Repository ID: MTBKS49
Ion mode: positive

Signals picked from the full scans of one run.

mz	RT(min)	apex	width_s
141.985	8.41	4.4e1	6
140.997	8.45	8.9e1	5
141.957	8.52	4.4e1	6
111.520	8.52	6.3e1	2
140.992	8.53	1.1e2	5
182.965	8.54	5.4e1	7
186.977	8.55	7.2e1	11
515.185	8.58	6.5e1	8
236.166	8.58	4.9e1	9
221.176	8.59	7.6e1	10
149.027	8.59	4.3e1	7
265.108	8.61	5.0e1	7
288.286	8.64	5.0e1	5
140.991	8.66	1.1e2	14
100.958	8.66	3.9e1	16
489.160	8.70	6.4e1	18
100.959	8.70	4.4e1	26
488.660	8.73	1.3e2	13
140.996	8.73	8.2e1	16
515.187	8.73	4.8e1	6
142.992	8.73	4.3e1	16
114.958	8.73	3.9e1	16
137.966	8.74	6.8e1	103
141.986	8.75	3.9e1	14
138.980	8.75	1.5e2	358
289.293	8.77	3.9e1	11
434.155	8.79	1.0e2	18
154.969	8.79	6.8e1	46
288.289	8.81	1.6e2	11
158.965	8.85	6.5e1	5
435.155	8.85	6.0e1	18
182.963	8.86	6.5e1	31
636.259	8.86	5.3e1	12
942.344	8.87	4.6e1	9
488.662	8.88	1.0e2	6
149.934	8.89	1.0e2	89
635.256	8.90	8.8e1	15
141.959	8.92	4.9e1	24
142.993	8.94	4.6e1	15
140.992	8.96	9.8e1	4
177.056	8.97	1.5e2	17
114.960	8.99	3.9e1	17
289.297	9.02	8.6e1	5
141.957	9.03	3.9e1	6
149.025	9.04	1.0e2	18
434.160	9.05	6.5e1	5
133.976	9.05	5.9e1	28
244.265	9.06	4.8e1	8
186.981	9.07	8.4e1	14
158.966	9.07	6.7e1	4
154.969	9.08	6.8e1	23
125.967	9.08	6.5e1	58
101.072	9.08	3.9e1	10
243.883	9.09	4.9e1	5
140.996	9.11	9.0e1	9
482.670	9.13	1.3e2	22
172.171	9.15	4.2e1	17
142.987	9.16	5.2e1	5
942.336	9.20	4.2e1	13
635.260	9.22	6.3e1	11
141.984	9.22	3.7e1	5
172.168	9.23	3.6e1	7
154.968	9.25	6.2e1	16
289.291	9.28	9.0e1	5
178.993	9.30	4.6e1	9
158.963	9.31	6.2e1	19
141.958	9.31	4.0e1	5
142.991	9.33	5.0e1	18
316.287	9.34	5.8e1	8
140.953	9.34	7.9e1	22
472.678	9.37	4.6e1	8
942.353	9.38	4.9e1	16
101.508	9.40	9.8e1	472
142.992	9.40	4.5e1	5
464.675	9.40	4.6e1	7
141.956	9.40	4.0e1	8
289.292	9.43	3.7e1	3
464.670	9.46	5.4e1	3
497.661	9.47	3.9e1	2
635.255	9.51	6.2e1	8
111.521	9.52	4.7e1	12
158.963	9.53	5.3e1	10
497.657	9.53	4.6e1	9
472.673	9.54	5.8e1	15
149.025	9.55	4.9e1	8
140.992	9.58	1.1e2	15
186.982	9.58	7.5e1	21
456.673	9.59	4.1e1	21
637.262	9.61	5.4e1	4
142.991	9.64	4.1e1	12
141.958	9.64	4.0e1	6
158.967	9.66	5.3e1	3
472.675	9.66	4.7e1	8
113.966	9.68	4.9e1	33
317.288	9.68	4.3e1	11
928.364	9.70	1.4e2	21
480.663	9.70	8.3e1	22
307.086	9.70	6.4e1	22
140.997	9.71	8.5e1	6
308.091	9.71	5.5e1	21
100.959	9.71	3.8e1	13
209.190	9.72	1.3e2	8
186.983	9.72	6.9e1	7
140.954	9.72	5.9e1	10
481.164	9.72	5.5e1	13
243.884	9.72	4.9e1	6
182.964	9.73	6.8e1	45
465.675	9.74	6.3e1	26
307.083	9.74	6.3e1	6
637.263	9.74	3.8e1	16
140.993	9.75	1.2e2	5
929.371	9.75	7.8e1	10
497.658	9.76	3.7e1	10
209.190	9.77	1.4e2	13
623.283	9.77	1.3e2	23
186.978	9.77	7.3e1	9
186.003	9.79	4.3e1	9
178.992	9.83	4.4e1	29
147.935	9.85	1.1e2	97
140.990	9.86	1.1e2	5
415.211	9.87	5.4e1	8
141.958	9.87	3.7e1	14
140.953	9.87	5.6e1	3
307.082	9.87	4.4e1	8
186.983	9.88	6.3e1	5
623.289	9.92	1.0e2	7
308.095	9.92	4.9e1	8
100.960	9.93	4.0e1	16
307.088	9.94	4.4e1	7
415.217	9.95	5.2e1	3
141.961	9.96	5.4e1	4
186.982	9.97	6.9e1	3
182.966	9.97	5.0e1	3
415.208	9.99	5.1e1	4
114.960	9.99	4.1e1	9
178.992	10.01	4.5e1	2
199.172	10.01	3.7e1	7
111.119	10.03	7.3e1	19
316.318	10.04	4.6e1	9
182.963	10.05	6.4e1	6
480.659	10.05	4.8e1	3
158.963	10.05	4.2e1	9
199.168	10.06	4.4e1	12
243.886	10.10	6.8e1	61
178.992	10.10	3.8e1	8
114.958	10.10	3.7e1	7
415.208	10.11	4.7e1	5
140.990	10.11	1.2e2	6
465.180	10.11	6.8e1	6
182.961	10.12	5.6e1	4
307.082	10.12	3.9e1	7
253.215	10.14	7.2e1	9
186.981	10.14	6.8e1	25
199.173	10.15	4.3e1	5
253.219	10.17	7.0e1	10
415.213	10.19	4.9e1	7
140.996	10.20	8.7e1	26
101.072	10.22	5.4e1	62
177.059	10.23	6.2e1	6
140.955	10.23	6.4e1	13
139.989	10.24	8.5e1	57
316.321	10.25	9.5e1	32
623.284	10.25	9.0e1	31
113.966	10.25	4.1e1	25
182.964	10.26	6.4e1	16
319.301	10.27	4.2e1	7
213.149	10.28	1.0e2	27
181.123	10.28	1.0e2	25
199.172	10.30	3.8e1	8
929.369	10.31	4.9e1	25
154.967	10.32	5.1e1	11
307.087	10.32	4.3e1	6
100.960	10.34	4.9e1	22
178.991	10.36	3.7e1	15
140.954	10.38	5.9e1	17
142.991	10.39	4.7e1	23
304.263	10.40	6.7e1	13
304.268	10.40	5.2e1	5
354.286	10.41	4.9e1	13
114.959	10.42	3.9e1	19
186.980	10.44	6.8e1	2
154.968	10.45	4.5e1	8
492.279	10.46	5.1e1	5
623.280	10.47	7.5e1	11
492.271	10.48	5.6e1	14
178.994	10.50	3.7e1	5
133.976	10.51	6.8e1	64
142.993	10.52	4.5e1	7
158.964	10.52	4.3e1	17
149.025	10.53	5.1e1	116
256.300	10.53	4.5e1	24
307.084	10.54	3.9e1	17
477.281	10.59	7.1e1	11
154.967	10.59	3.7e1	5
141.984	10.60	3.8e1	12
142.990	10.64	4.4e1	8
520.325	10.64	4.1e1	7
140.996	10.64	9.0e1	23
140.955	10.65	5.9e1	27
354.287	10.66	4.4e1	9
